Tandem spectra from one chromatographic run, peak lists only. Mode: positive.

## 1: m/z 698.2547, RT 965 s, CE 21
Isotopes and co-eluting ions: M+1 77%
#m/z	intensité %
78.0634	20
177.0241	18
217.0932	19
221.0842	45
225.0433	30
239.0948	39
295.1034	44
343.0491	23
369.1238	27
487.1837	21
600.5145	21
625.0339	24
698.2545	100

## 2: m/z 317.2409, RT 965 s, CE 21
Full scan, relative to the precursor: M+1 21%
#m/z	intensité %
88.8713	9
92.9360	9
94.1012	11
96.8729	8
98.1138	9
102.1277	100
238.8892	10
285.2681	13

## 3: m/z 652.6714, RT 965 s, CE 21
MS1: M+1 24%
#m/z	intensité %
71.9889	7
88.1120	100
127.1610	8
142.1895	7
165.8842	7
199.8510	8
221.0306	7
361.8071	7
395.7962	7
447.7931	8
652.6716	39

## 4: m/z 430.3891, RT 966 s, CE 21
#m/z	intensité %
55.9874	4
60.0810	9
64.9774	6
80.0784	4
98.9843	9
158.9641	100
182.0842	4
229.9713	4
264.7771	4
362.7323	5
430.3893	7

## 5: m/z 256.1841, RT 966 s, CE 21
#m/z	intensité %
88.0757	1
125.1072	1
194.0092	4
256.1841	100

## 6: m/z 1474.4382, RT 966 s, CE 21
#m/z	intensité %
316.1703	87
493.8651	79
609.0573	82
1132.2220	100

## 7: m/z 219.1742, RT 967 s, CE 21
#m/z	intensité %
177.0917	3
219.1743	100

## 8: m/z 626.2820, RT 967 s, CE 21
#m/z	intensité %
88.1122	100
153.1845	19
249.9492	19
602.6780	21

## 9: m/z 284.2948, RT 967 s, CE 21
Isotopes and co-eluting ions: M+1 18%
#m/z	intensité %
88.0756	1
284.2946	100

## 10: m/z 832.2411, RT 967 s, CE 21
#m/z	intensité %
196.9558	7
221.0841	24
225.0441	7
239.0954	16
265.7592	7
281.0525	9
285.0107	7
299.0620	17
349.7037	7
355.0699	53
380.3914	7
415.0359	12
832.2382	100

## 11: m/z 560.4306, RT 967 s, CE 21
#m/z	intensité %
66.9688	71
77.9390	71
82.0197	62
146.9031	67
154.8902	65
158.9639	100
170.1543	80
202.0669	81
210.9927	63

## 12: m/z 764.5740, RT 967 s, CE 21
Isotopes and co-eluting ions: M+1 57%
#m/z	intensité %
102.1276	100
103.1312	28
229.1189	13
592.4904	13

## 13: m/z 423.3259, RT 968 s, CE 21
#m/z	intensité %
125.0661	7
189.9440	7
202.0898	9
294.0741	6
347.7678	7
405.1127	7
423.3250	100

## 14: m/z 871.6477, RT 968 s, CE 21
#m/z	intensité %
209.2010	100
273.7461	9
286.9381	9
445.2665	9
453.9148	10
797.5786	10
825.3080	9
850.1193	11
851.0856	11

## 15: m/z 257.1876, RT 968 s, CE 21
#m/z	intensité %
77.9001	1
78.9201	1
78.9985	1
134.9716	1
194.0087	1
195.0127	3
196.0047	1
248.8798	1
257.1874	100

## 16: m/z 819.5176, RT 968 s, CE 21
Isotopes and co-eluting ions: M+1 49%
#m/z	intensité %
156.1748	100
314.7947	71
455.7724	63
530.4546	72

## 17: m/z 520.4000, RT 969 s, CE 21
#m/z	intensité %
62.9018	57
64.0741	54
65.9001	54
102.1276	100
132.9159	56
244.2640	49
264.9497	52
396.4634	59
479.0387	58

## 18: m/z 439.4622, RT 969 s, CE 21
#m/z	intensité %
87.1108	95
121.0276	94
134.8642	95
154.0074	82
270.0179	100
270.2637	89

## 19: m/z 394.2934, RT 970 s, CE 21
#m/z	intensité %
78.0753	46
149.0236	44
150.0266	64
151.0285	74
160.2083	49
168.0367	52
209.1174	100
222.2788	50
365.7560	48
394.2975	88

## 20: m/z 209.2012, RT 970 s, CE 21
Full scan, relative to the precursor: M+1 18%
#m/z	intensité %
149.0233	4
167.0338	1
209.2011	100

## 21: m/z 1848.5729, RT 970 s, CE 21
#m/z	intensité %
185.0427	77
186.3513	83
275.4847	87
330.7754	92
480.6257	88
639.6072	86
676.7584	88
1693.4943	100

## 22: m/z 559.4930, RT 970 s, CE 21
#m/z	intensité %
100.0330	41
219.0605	52
336.7305	42
339.8941	42
447.5085	42
475.3996	93
506.9235	44
517.4481	100

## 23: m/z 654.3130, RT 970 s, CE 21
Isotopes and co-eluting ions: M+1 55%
#m/z	intensité %
88.1120	100
188.1470	20
410.4699	26
563.7213	21

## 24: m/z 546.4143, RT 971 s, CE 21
#m/z	intensité %
156.1383	100
276.8713	41

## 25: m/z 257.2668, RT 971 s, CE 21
#m/z	intensité %
67.0004	1
88.0199	1
98.9352	1
116.0989	1
195.0123	3
196.0050	1
257.2668	100

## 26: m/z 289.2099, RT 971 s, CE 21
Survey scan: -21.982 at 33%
#m/z	intensité %
84.9604	10
85.1041	12
88.1120	100
100.9277	11
123.8737	11

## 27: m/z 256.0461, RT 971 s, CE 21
#m/z	intensité %
125.1071	10
194.0092	61
256.0459	100

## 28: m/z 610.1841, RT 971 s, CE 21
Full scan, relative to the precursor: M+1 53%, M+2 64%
#m/z	intensité %
74.0965	42
77.9075	30
161.8359	28
165.9485	34
299.0619	36
355.0694	43
356.0707	100
359.3770	42
440.3926	29
537.5345	62

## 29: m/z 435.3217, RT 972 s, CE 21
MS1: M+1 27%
#m/z	intensité %
118.8366	28
188.2231	29
354.7464	26
366.1328	30
404.4764	35
435.3248	100

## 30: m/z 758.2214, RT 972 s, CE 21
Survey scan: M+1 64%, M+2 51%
#m/z	intensité %
149.0449	11
198.0707	3
221.0843	7
225.0430	3
239.0944	4
281.0521	14
285.8755	3
299.0615	34
341.0177	8
355.0707	13
359.0276	17
376.1595	3
415.0359	11
429.0882	12
439.8805	3
503.1061	12
681.9402	3
758.2209	100

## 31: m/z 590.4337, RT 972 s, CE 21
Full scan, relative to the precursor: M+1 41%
#m/z	intensité %
82.0282	10
102.1277	100
173.1998	12
174.9522	13
182.8129	11
311.9830	12
487.9171	12
502.2511	13

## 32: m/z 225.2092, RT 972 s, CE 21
#m/z	intensité %
88.1121	17
100.1120	78
102.1277	100
143.1181	8

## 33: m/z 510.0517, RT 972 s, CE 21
#m/z	intensité %
56.9315	95
295.2954	88
300.1089	100
345.1887	88

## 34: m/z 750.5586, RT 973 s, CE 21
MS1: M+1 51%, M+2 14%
#m/z	intensité %
88.1120	100
551.3279	1
607.3898	1
663.4532	1
750.5581	56

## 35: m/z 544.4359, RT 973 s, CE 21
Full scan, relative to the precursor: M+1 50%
#m/z	intensité %
64.9774	100
98.0403	90
139.9744	78
167.9936	95
173.0963	90
286.2300	98

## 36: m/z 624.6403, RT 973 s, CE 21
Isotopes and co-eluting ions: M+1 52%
#m/z	intensité %
81.0524	16
88.1120	100
134.1707	18
140.8976	15
293.2558	24
325.0081	18
420.8472	18
513.2538	39
566.5707	31

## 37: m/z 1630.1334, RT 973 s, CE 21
#m/z	intensité %
167.5186	95
304.4568	100
311.5532	93
357.2598	100

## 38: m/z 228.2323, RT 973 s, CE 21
#m/z	intensité %
168.1747	15
228.2322	100

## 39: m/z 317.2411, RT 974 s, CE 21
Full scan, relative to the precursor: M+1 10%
#m/z	intensité %
102.1277	100
161.9272	8
167.8042	8

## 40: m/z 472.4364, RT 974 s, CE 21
#m/z	intensité %
64.9067	41
80.9478	54
97.9708	43
102.1278	100
177.8378	44
182.8543	42
305.8739	43

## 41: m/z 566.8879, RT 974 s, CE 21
#m/z	intensité %
158.9639	100
282.2797	79
283.2823	84
299.3064	72
300.3095	58
310.3109	74
311.3131	99
327.3387	68
328.3413	62
361.2829	31
416.4086	33
430.9140	42

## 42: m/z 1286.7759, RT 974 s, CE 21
#m/z	intensité %
147.0719	100
159.0108	84
201.9299	87
404.0251	87
531.7018	93
665.5081	92
681.4590	99
820.6616	85
825.0531	92

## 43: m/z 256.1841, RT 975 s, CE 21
#m/z	intensité %
125.1071	1
174.1057	1
194.0092	4
256.1839	100

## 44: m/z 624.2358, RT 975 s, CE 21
#m/z	intensité %
88.1121	100
125.8752	8
225.0435	9
239.0948	11
565.5681	17
624.2362	22

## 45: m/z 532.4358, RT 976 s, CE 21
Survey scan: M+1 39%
#m/z	intensité %
68.0496	29
134.1699	31
142.1226	100
146.8885	27
151.1422	28
163.8290	28
184.1996	28
359.3237	32
452.2416	29
522.5747	28

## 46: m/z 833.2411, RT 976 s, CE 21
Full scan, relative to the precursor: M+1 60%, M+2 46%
#m/z	intensité %
98.8511	24
149.0893	24
167.0556	29
170.1909	27
172.1698	100
239.0949	31
281.0510	22
299.0616	43
355.0701	47
356.0720	33
357.0672	43
555.5720	27

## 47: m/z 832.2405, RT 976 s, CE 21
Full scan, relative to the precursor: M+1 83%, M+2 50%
#m/z	intensité %
138.1233	5
170.1900	12
175.8192	6
221.0839	9
230.0658	5
281.0518	7
299.0614	17
308.7395	5
355.0704	52
359.0271	6
364.2070	6
367.3825	5
367.8819	6
415.0373	7
479.5825	5
595.6032	6
758.0886	6
832.2397	100

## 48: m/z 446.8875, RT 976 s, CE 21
#m/z	intensité %
62.9322	32
146.9549	30
149.0233	48
155.0833	33
158.1407	36
174.9383	100
230.1866	38
236.1438	35
285.1168	38
370.4445	33

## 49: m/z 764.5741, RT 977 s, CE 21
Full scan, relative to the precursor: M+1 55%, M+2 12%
#m/z	intensité %
102.1277	100
607.3896	1
663.4554	2
764.5740	38

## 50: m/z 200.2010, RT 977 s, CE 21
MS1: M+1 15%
#m/z	intensité %
140.1434	35
200.2009	100

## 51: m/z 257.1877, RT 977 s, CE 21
#m/z	intensité %
195.0126	3
196.0045	1
257.1875	100

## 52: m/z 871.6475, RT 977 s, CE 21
#m/z	intensité %
130.0569	13
144.8819	12
155.8503	11
197.8333	10
209.2011	100
211.2435	11
242.0058	10
298.8848	12

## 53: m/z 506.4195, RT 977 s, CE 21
#m/z	intensité %
64.9775	98
76.0746	92
116.1068	100
156.9307	70
267.9257	85
272.7078	87

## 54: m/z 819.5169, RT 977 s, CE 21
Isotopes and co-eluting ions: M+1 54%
#m/z	intensité %
132.1620	35
156.1746	100
233.8787	34
255.9131	28
429.2409	41

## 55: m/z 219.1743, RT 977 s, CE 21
#m/z	intensité %
51.9432	2
71.0916	2
102.1284	2
152.1242	2
159.8770	2
168.1855	2
219.1742	100

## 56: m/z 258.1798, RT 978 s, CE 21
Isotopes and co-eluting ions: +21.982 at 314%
#m/z	intensité %
93.8654	3
94.9307	3
138.9498	3
196.0050	10
258.1790	100

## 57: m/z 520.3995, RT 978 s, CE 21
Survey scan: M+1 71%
#m/z	intensité %
70.9178	83
81.9823	81
89.0602	96
102.1278	100
105.0112	88
142.8126	94
380.0921	86

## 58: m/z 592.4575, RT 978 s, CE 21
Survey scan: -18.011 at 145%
#m/z	intensité %
133.1760	96
289.0006	86
390.4745	100
425.8708	91
462.0928	92

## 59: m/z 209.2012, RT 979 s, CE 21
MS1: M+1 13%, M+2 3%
#m/z	intensité %
149.0233	4
209.2011	100

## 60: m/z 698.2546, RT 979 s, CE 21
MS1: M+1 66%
#m/z	intensité %
88.8601	21
102.1278	35
149.0452	20
221.0847	45
225.0422	28
239.0949	24
295.1035	54
367.7791	21
369.1222	41
395.9622	25
506.1890	23
698.2538	100

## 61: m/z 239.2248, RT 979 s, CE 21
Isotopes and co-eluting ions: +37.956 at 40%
#m/z	intensité %
50.9571	7
102.1277	100
149.0781	7
180.8957	7
228.1042	7

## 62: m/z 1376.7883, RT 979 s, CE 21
#m/z	intensité %
148.8707	69
240.2922	91
251.7259	87
268.9576	93
581.8220	87
670.0936	100

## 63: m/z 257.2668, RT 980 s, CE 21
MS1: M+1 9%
#m/z	intensité %
73.9499	1
92.8751	1
100.1002	1
195.0135	2
196.0049	2
245.0221	1
257.2668	100

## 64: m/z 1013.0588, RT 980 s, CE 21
#m/z	intensité %
212.9531	81
590.7974	100
596.8468	93
637.5707	87

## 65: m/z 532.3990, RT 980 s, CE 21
#m/z	intensité %
101.8912	26
142.1226	100
172.1266	30
332.1332	28
350.8325	29
355.9212	27
383.9128	28
443.2020	30

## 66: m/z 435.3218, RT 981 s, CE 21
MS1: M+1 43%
#m/z	intensité %
82.9202	22
304.2501	23
323.8922	23
346.1457	28
354.9426	26
367.7149	27
435.3265	100

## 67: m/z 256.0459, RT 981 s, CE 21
#m/z	intensité %
125.1074	9
194.0093	56
256.0461	100

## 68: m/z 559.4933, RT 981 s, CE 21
#m/z	intensité %
154.8230	60
166.1322	67
178.0280	61
375.1459	56
411.2321	65
434.4517	62
475.3995	100
517.4470	92
525.4618	60
535.9011	54

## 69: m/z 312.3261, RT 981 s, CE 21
#m/z	intensité %
78.9629	7
97.0593	7
164.9249	8
189.8757	6
207.1851	9
245.9612	6
301.7965	8
312.3256	100

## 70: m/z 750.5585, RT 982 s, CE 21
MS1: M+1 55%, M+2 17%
#m/z	intensité %
88.1120	100
607.3903	2
663.4546	2
750.5582	59

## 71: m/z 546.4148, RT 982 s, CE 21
#m/z	intensité %
86.9319	24
152.8769	31
156.1383	100
198.8452	29
225.1231	24
413.2982	24

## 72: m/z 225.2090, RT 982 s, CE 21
#m/z	intensité %
88.1121	27
100.1120	80
102.1277	100
143.1177	14

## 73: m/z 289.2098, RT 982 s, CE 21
#m/z	intensité %
60.0303	11
63.9061	11
69.8961	10
88.1120	100
116.8901	10
192.1310	10
218.1470	11
267.0071	10

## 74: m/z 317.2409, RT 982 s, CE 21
#m/z	intensité %
74.9073	8
96.9563	10
102.1277	100
116.0489	10
123.1529	8
186.1046	9
292.1400	9

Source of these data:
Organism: Homo sapiens; human cytomegalovirus
Acquired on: Thermo Orbitrap Exploris 240
Preparation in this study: Cells scraped in cold 50% methanol, two chloroform extractions, dried under nitrogen, resuspended in chloroform:methanol:isopropanol 1:1:1. Reversed-phase Kinetex C18 LC, Orbitrap Exploris 240, positive mode.
Time: 72 hours post infection
Strain: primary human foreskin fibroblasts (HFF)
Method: positive mode, reversed phase C18
Material: cultured primary fibroblast cells
Treatment: HCMV infection with vehicle (water)
Data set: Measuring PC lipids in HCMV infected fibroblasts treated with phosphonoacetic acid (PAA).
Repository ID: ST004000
